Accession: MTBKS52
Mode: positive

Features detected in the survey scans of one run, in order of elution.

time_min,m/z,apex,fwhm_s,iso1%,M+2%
0.07,155.014,7.7e0,7,-,-
0.10,117.939,2.3e1,7,-,-
0.11,149.954,1.2e1,5,-,-
0.11,303.888,5.1e0,7,-,-
0.12,155.976,2.0e0,3,-,-
0.14,142.964,9.1e0,6,-,-
0.15,158.015,5.1e0,7,-,-
0.15,111.970,4.1e0,3,-,-
0.16,113.969,6.1e1,10,-,-
0.19,114.968,1.2e1,6,-,-
0.19,147.928,3.0e0,4,-,-
0.19,234.852,2.0e0,4,-,-
0.20,142.960,1.0e1,2,-,-
0.21,110.982,2.0e0,4,-,-
0.23,114.072,1.1e1,2,-,-
0.23,138.973,3.0e0,4,-,-
0.24,115.937,7.1e0,4,-,-
0.24,165.064,4.1e0,3,-,-
0.25,105.964,2.0e0,3,-,-
0.26,100.515,2.0e0,2,-,-
0.28,115.954,4.1e0,3,-,-
0.30,113.963,3.8e1,4,-,-
0.30,126.969,4.1e0,4,-,-
0.31,101.039,5.1e0,6,-,-
0.32,137.970,3.0e0,4,-,-
0.33,158.968,7.7e1,15,-,-
0.33,107.949,9.2e0,6,-,-
0.35,113.967,5.0e1,14,-,-
0.37,128.955,3.5e1,12,-,-
0.37,158.009,4.1e0,4,-,-
0.39,100.937,5.1e0,5,-,-
0.40,112.959,9.1e0,7,-,-
0.40,219.168,2.0e0,5,-,-
0.41,130.972,4.3e1,10,-,-
0.41,117.937,1.7e1,4,-,-
0.41,101.963,8.3e0,2,-,-
0.41,139.024,6.1e0,4,-,-
0.41,109.972,3.0e0,3,-,-
0.43,111.032,1.4e1,2,-,-
0.44,139.982,1.0e1,3,-,-
0.45,146.950,7.1e0,6,-,-
0.47,114.069,6.1e0,5,-,-
0.47,101.968,6.1e0,6,-,-
0.47,144.992,5.1e0,4,-,-
0.47,186.003,3.0e0,3,-,-
0.47,142.971,1.0e1,5,-,-
0.48,112.966,7.1e0,3,-,-
0.48,100.932,4.3e0,7,-,-
0.49,102.096,8.5e0,3,-,-
0.52,114.973,1.3e1,5,-,-
0.52,117.938,2.4e1,8,-,-
0.55,149.054,1.1e1,5,-,-
0.55,115.953,5.1e0,5,-,-
0.56,453.784,4.1e0,3,-,-
0.56,115.972,3.0e0,5,-,-
0.57,193.919,3.0e0,6,-,-
0.58,145.942,3.3e1,5,-,-
0.58,408.794,5.1e0,5,-,-
0.58,274.854,2.0e0,4,-,-
0.59,147.949,2.0e0,7,-,-
0.60,107.966,7.1e0,4,-,-
0.60,140.994,6.5e0,4,-,-
0.61,158.967,7.7e1,7,-,-
0.62,143.963,1.7e1,5,-,-
0.63,114.973,8.1e0,4,-,-
0.63,114.083,1.1e1,11,-,-
0.63,163.957,7.4e0,4,-,-
0.64,236.947,3.0e0,3,-,-
0.65,158.969,6.6e1,2,-,-
0.66,102.087,6.2e0,4,-,-
0.68,146.171,7.9e1,5,-,-
0.68,129.143,2.7e1,3,-,-
0.70,100.026,6.7e1,4,-,-
0.70,105.007,4.3e1,4,-,-
0.70,116.988,2.5e1,3,-,-
0.70,156.018,2.1e1,3,-,-
0.70,447.807,1.9e1,5,-,-
0.71,255.954,1.0e2,3,-,-
0.71,441.884,9.6e1,3,-,-
0.71,386.924,6.7e1,4,-,-
0.71,117.951,5.7e1,5,-,-
0.71,123.043,5.2e1,4,-,-
0.71,130.022,4.2e1,4,-,-
0.71,298.961,3.9e1,4,-,-
0.71,482.861,3.7e1,3,-,-
0.71,568.859,2.1e1,4,-,-
0.71,110.267,1.9e1,3,-,-
0.71,696.870,1.3e1,3,-,-
0.71,262.871,1.1e1,3,-,-
0.72,613.884,6.6e1,3,-,-
0.72,232.931,3.2e1,4,-,-
0.72,727.877,2.3e1,3,-,-
0.72,227.992,1.9e1,4,-,-
0.73,555.869,8.0e1,4,-,-
0.77,762.678,8.8e1,4,-,-
0.78,1284.401,7.1e1,4,-,-
0.78,932.613,6.7e1,4,-,-
0.79,1084.519,9.2e1,3,-,-
0.79,846.624,6.8e1,3,-,-
0.79,1126.458,7.6e1,4,-,-
0.85,131.058,6.3e1,3,-,-
0.85,120.071,5.0e1,2,-,-
0.85,177.070,6.1e1,3,-,-
0.87,118.092,3.8e1,3,-,-
0.91,161.098,7.0e1,6,-,-
0.94,527.169,9.7e1,2,-,-
0.94,1408.429,8.3e1,2,-,-
0.94,1227.383,6.0e1,4,-,-
0.94,115.043,5.6e1,5,-,-
0.94,546.145,4.4e1,4,-,-
0.94,708.252,4.3e1,4,-,-
0.95,112.052,7.3e1,2,-,-
0.95,189.046,3.6e1,5,-,-
0.96,134.048,7.8e1,3,-,-
0.96,136.065,6.6e1,2,-,-
0.96,673.194,6.4e1,3,-,-
0.96,396.045,9.3e1,4,-,-
0.96,354.112,5.1e1,3,-,-
0.97,859.141,8.7e1,4,-,-
0.98,247.047,8.3e1,4,-,-
1.01,118.090,9.4e1,5,-,-
1.04,105.112,1.2e1,6,-,-
1.05,189.049,2.2e1,4,-,-
1.05,276.118,1.1e1,4,-,-
1.06,396.049,3.8e1,7,-,-
1.06,116.077,7.1e0,3,-,-
1.06,335.085,6.5e0,4,-,-
1.07,148.066,5.7e1,4,-,-
1.07,102.056,1.2e1,5,-,-
1.09,114.077,8.5e0,6,-,-
1.10,113.965,1.5e1,9,-,-
1.10,322.096,1.4e1,5,-,-
1.10,259.974,1.1e1,4,-,-
1.11,291.025,3.5e1,3,-,-
1.11,118.086,3.4e1,4,-,-
1.12,368.017,1.7e1,7,-,-
1.12,111.035,1.3e1,4,-,-
1.12,304.152,9.1e0,5,-,-
1.12,276.126,3.1e1,5,-,-
1.13,229.969,1.7e1,4,-,-
1.13,159.082,3.0e0,6,-,-
1.14,101.028,1.4e1,5,-,-
1.14,113.034,6.1e0,4,-,-
1.16,147.083,2.5e1,4,-,-
1.16,115.035,1.6e1,3,-,-
1.17,189.043,1.7e1,4,-,-
1.17,193.082,3.9e0,4,-,-
1.18,337.106,7.1e0,3,-,-
1.18,116.034,6.1e0,7,-,-
1.19,126.973,7.1e0,5,-,-
1.19,115.977,6.1e0,3,-,-
1.20,145.058,1.2e1,6,-,-
1.21,102.065,7.1e0,7,-,-
1.22,111.024,8.0e0,3,-,-
1.22,207.046,4.1e0,4,-,-
1.23,113.968,2.8e1,3,-,-
1.23,105.114,1.0e1,4,-,-
1.24,314.979,1.0e1,3,-,-
1.25,152.060,9.7e1,2,-,-
1.25,128.957,3.0e1,10,-,-
1.26,141.968,3.7e1,8,-,-
1.26,120.063,3.0e0,4,-,-
1.27,263.026,8.3e1,3,-,-
1.27,193.932,9.1e0,4,-,-
1.28,118.090,1.0e2,4,-,-
1.28,101.024,1.6e1,5,-,-
1.29,113.964,2.5e1,3,-,-
1.29,127.038,1.7e1,6,-,-
1.30,217.137,9.8e1,3,-,-
1.30,308.091,4.6e1,2,-,-
1.30,115.044,2.7e1,6,-,-
1.30,241.979,1.0e1,5,-,-
1.31,124.045,3.2e1,5,-,-
1.32,104.110,4.9e1,11,-,-
1.33,125.030,2.4e1,7,-,-
1.34,141.963,5.3e1,7,-,-
1.34,125.027,2.8e1,4,-,-
1.34,134.050,1.7e1,9,-,-
1.34,224.085,9.0e0,5,-,-
1.34,169.022,1.0e2,3,-,-
1.36,229.991,6.1e0,7,-,-
1.36,102.098,5.1e0,4,-,-
1.37,113.967,2.9e1,4,-,-
1.37,433.004,9.1e0,5,-,-
1.40,501.985,3.0e0,6,-,-
1.40,123.057,2.0e1,7,-,-
1.40,365.105,1.0e1,4,-,-
1.40,102.059,8.7e0,6,-,-
1.40,401.964,8.5e0,7,-,-
1.40,369.963,8.1e0,4,-,-
1.40,490.954,4.1e0,5,-,-
1.42,133.036,7.9e1,5,-,-
1.42,141.968,5.0e1,6,-,-
1.42,113.961,2.9e1,3,-,-
1.42,128.953,1.9e1,4,-,-
1.42,127.049,1.3e1,6,-,-
1.42,112.965,5.5e0,6,-,-
1.43,189.050,2.0e1,7,-,-
1.43,406.981,1.0e1,5,-,-
1.47,125.027,9.9e1,4,-,-
1.47,143.040,9.7e1,3,-,-
1.47,227.019,8.3e1,3,-,-
1.47,462.989,7.6e1,4,-,-
1.47,148.068,3.3e1,9,-,-
1.48,141.024,7.1e1,4,-,-
1.48,261.068,1.8e1,5,-,-
1.48,454.979,1.3e1,4,-,-
1.49,322.096,7.2e1,4,-,-
1.49,175.029,6.8e1,4,-,-
1.49,130.056,4.6e1,4,-,-
1.49,726.089,1.5e1,4,-,-
1.50,409.025,4.3e1,4,-,-
1.50,442.969,4.2e1,3,-,-
1.50,568.159,3.1e1,4,-,-
1.51,215.027,8.6e1,3,-,-
1.51,514.111,1.3e1,5,-,-
1.51,229.159,6.3e1,5,-,-
1.51,263.968,3.7e1,5,-,-
1.53,116.070,1.1e1,3,-,-
1.53,202.967,1.0e1,2,-,-
1.54,201.964,2.3e1,4,-,-
1.54,285.945,9.1e0,4,-,-
1.54,346.908,8.1e0,4,-,-
1.56,256.135,3.6e1,4,-,-
1.56,145.953,1.5e1,5,-,-
1.56,203.051,9.4e0,3,-,-
1.57,153.045,1.6e1,2,-,-
1.57,114.990,8.2e0,4,-,-
1.58,130.054,6.2e1,7,-,-
1.58,141.966,5.0e1,7,-,-
1.58,113.035,4.2e0,3,-,-
1.59,143.961,1.4e1,4,-,-
1.60,117.939,7.1e0,6,-,-
1.60,193.966,4.1e0,4,-,-
1.61,202.961,8.1e0,4,-,-
1.62,114.074,1.8e1,7,-,-
1.62,193.930,8.0e0,4,-,-
1.63,205.944,7.1e0,3,-,-
1.63,163.037,4.1e0,4,-,-
1.64,113.967,3.3e1,9,-,-
1.64,215.939,1.0e1,4,-,-
1.67,337.123,4.1e0,3,-,-
1.67,347.967,3.0e0,5,-,-
1.67,128.958,2.5e1,5,-,-
1.67,126.968,4.1e0,4,-,-
1.68,514.134,3.0e1,4,-,-
1.68,185.947,6.1e0,3,-,-
1.68,115.977,5.9e0,4,-,-
1.68,273.938,3.0e0,5,-,-
1.69,130.050,2.8e1,5,-,-
1.69,127.037,1.9e1,6,-,-
1.69,308.094,6.3e0,4,-,-
1.69,151.944,4.1e0,7,-,-
1.70,158.967,4.4e1,10,-,-
1.70,130.005,5.1e0,4,-,-
1.72,141.967,5.5e1,4,-,-
1.72,152.058,6.3e0,3,-,-
1.73,113.970,2.5e1,5,-,-
1.73,102.096,8.1e0,5,-,-
1.73,233.961,5.1e0,5,-,-
1.73,324.070,4.1e0,4,-,-
1.73,294.044,3.0e0,7,-,-
1.75,116.073,4.1e0,5,-,-
1.75,202.941,3.0e0,4,-,-
1.76,158.970,4.6e1,5,-,-
1.76,115.975,5.1e0,2,-,-
1.78,141.963,6.5e1,16,-,-
1.78,143.963,1.7e1,3,-,-
1.78,156.965,4.4e0,3,-,-
1.78,106.073,3.0e0,2,-,-
1.79,163.106,1.5e1,6,-,-
1.79,104.107,9.5e0,4,-,-
1.80,145.930,9.1e0,7,-,-
1.81,330.068,5.0e1,4,-,-
1.81,186.954,1.0e1,4,-,-
1.83,133.049,5.1e0,6,-,-
1.83,239.096,4.7e0,4,-,-
1.83,129.022,1.0e1,6,-,-
1.87,119.055,5.3e1,3,-,-
1.87,113.970,3.5e1,3,-,-
1.87,137.076,3.5e1,3,-,-
1.88,114.073,1.5e1,5,-,-
1.88,102.029,6.2e0,3,-,-
1.88,305.130,3.0e0,4,-,-
1.89,291.103,1.3e1,3,-,-
1.91,189.131,3.1e1,2,-,-
1.91,114.981,1.4e1,3,-,-
1.91,344.104,4.1e0,4,-,-
1.92,158.967,4.6e1,10,-,-
1.92,128.955,3.4e1,5,-,-
1.92,103.036,7.1e0,5,-,-
1.92,102.053,5.1e0,5,-,-
1.93,169.021,7.5e1,3,-,-
1.93,130.975,2.5e1,4,-,-
1.94,141.965,4.8e1,8,-,-
1.94,274.142,8.1e0,3,-,-
1.94,111.033,1.0e1,5,-,-
1.94,163.097,7.1e0,4,-,-
1.98,112.954,6.1e0,4,-,-
1.99,269.682,7.1e0,4,-,-
2.01,139.033,1.2e1,3,-,-
2.01,143.959,1.0e1,3,-,-
2.02,175.062,6.1e0,4,-,-
2.04,116.076,2.2e1,4,-,-
2.04,111.040,1.6e1,4,-,-
2.04,385.265,1.3e1,2,-,-
2.04,130.055,9.3e0,5,-,-
2.07,145.938,1.1e1,6,-,-
2.09,130.971,4.5e1,15,-,-
2.09,186.966,1.4e1,4,-,-
2.09,210.935,4.1e0,4,-,-
2.09,257.138,3.0e0,6,-,-
2.09,294.161,3.0e0,4,-,-
2.10,141.966,6.1e1,5,-,-
2.10,128.955,3.6e1,5,-,-
2.10,114.078,1.7e1,6,-,-
2.10,104.104,5.1e0,4,-,-
2.11,102.097,1.1e1,6,-,-
2.11,316.151,1.1e1,3,-,-
2.11,811.251,4.1e0,6,-,-
2.11,129.955,2.0e0,6,-,-
2.11,405.108,2.0e0,3,-,-
2.11,157.034,1.1e1,5,-,-
2.11,288.199,9.4e0,3,-,-
2.11,203.046,8.1e0,3,-,-
2.11,185.946,7.1e0,4,-,-
2.12,113.968,4.9e1,6,-,-
2.12,117.939,1.2e1,7,-,-
2.13,100.020,2.0e0,5,-,-
2.14,114.984,1.0e1,4,-,-
2.16,149.961,8.1e0,5,-,-
2.16,129.103,7.1e0,4,-,-
2.16,171.158,6.1e0,7,-,-
2.17,157.043,6.1e0,3,-,-
2.17,102.029,2.0e0,5,-,-
2.18,973.342,3.0e0,3,-,-
2.19,172.003,7.1e0,6,-,-
2.20,102.012,3.0e0,3,-,-
2.21,111.959,4.0e0,3,-,-
2.22,100.507,6.2e0,4,-,-
2.23,158.965,7.5e1,8,-,-
2.24,574.122,6.6e0,4,-,-
2.24,191.085,3.0e0,4,-,-
2.25,101.047,7.9e0,4,-,-
2.25,413.098,6.2e0,3,-,-
2.25,102.090,6.1e0,4,-,-
2.25,399.174,5.8e0,2,-,-
2.25,152.066,3.0e0,4,-,-
2.26,193.097,1.2e1,4,-,-
2.27,100.512,6.1e0,3,-,-
2.33,141.965,5.0e1,12,-,-
2.33,102.086,1.2e1,4,-,-
2.33,130.972,4.9e1,9,-,-
2.33,127.037,5.1e0,3,-,-
2.34,139.987,4.1e0,5,-,-
2.35,203.057,1.7e1,5,-,-
2.35,155.004,1.0e1,5,-,-
2.35,492.253,2.0e0,5,-,-
2.36,186.956,2.9e1,5,-,-
2.36,159.971,8.1e0,5,-,-
2.37,113.969,5.0e1,13,-,-
2.37,268.099,1.3e1,5,-,-
2.38,143.964,8.1e0,9,-,-
2.38,217.165,3.9e1,3,-,-
2.39,143.052,5.1e0,4,-,-
2.39,140.008,3.0e0,3,-,-
2.40,113.966,5.3e1,7,-,-
2.40,128.955,5.2e1,29,-,-
2.40,124.076,3.0e0,5,-,-
2.41,307.112,7.1e0,3,-,-
2.42,156.978,7.1e0,4,-,-
2.43,121.088,3.7e1,4,-,-
2.43,314.190,1.8e1,3,-,-
2.43,102.095,1.0e1,5,-,-
2.43,202.958,6.1e0,4,-,-
2.44,114.074,1.1e1,6,-,-
2.44,169.985,6.1e0,4,-,-
2.44,111.515,2.0e0,7,-,-
2.44,100.511,1.1e1,4,-,-
2.44,115.961,8.5e0,2,-,-
2.45,554.970,5.1e0,6,-,-
2.46,299.086,4.1e0,4,-,-
2.48,126.962,6.5e0,3,-,-
2.48,163.092,5.1e0,4,-,-
2.48,164.096,4.1e0,6,-,-
2.49,111.024,2.1e1,11,-,-
2.50,182.974,9.4e0,4,-,-
2.53,139.022,1.2e1,6,-,-
2.53,156.976,9.1e0,3,-,-
2.55,167.096,1.1e2,2,-,-
2.55,121.088,8.8e1,2,-,-
2.55,107.056,1.6e1,4,-,-
2.55,131.053,4.8e1,2,-,-
2.55,111.983,1.2e1,4,-,-
2.57,452.173,1.5e1,4,-,-
2.57,117.954,9.0e0,6,-,-
2.58,130.972,5.5e1,16,-,-
2.58,201.142,5.1e0,5,-,-
2.58,102.517,2.0e0,4,-,-
2.60,186.982,1.5e1,4,-,-
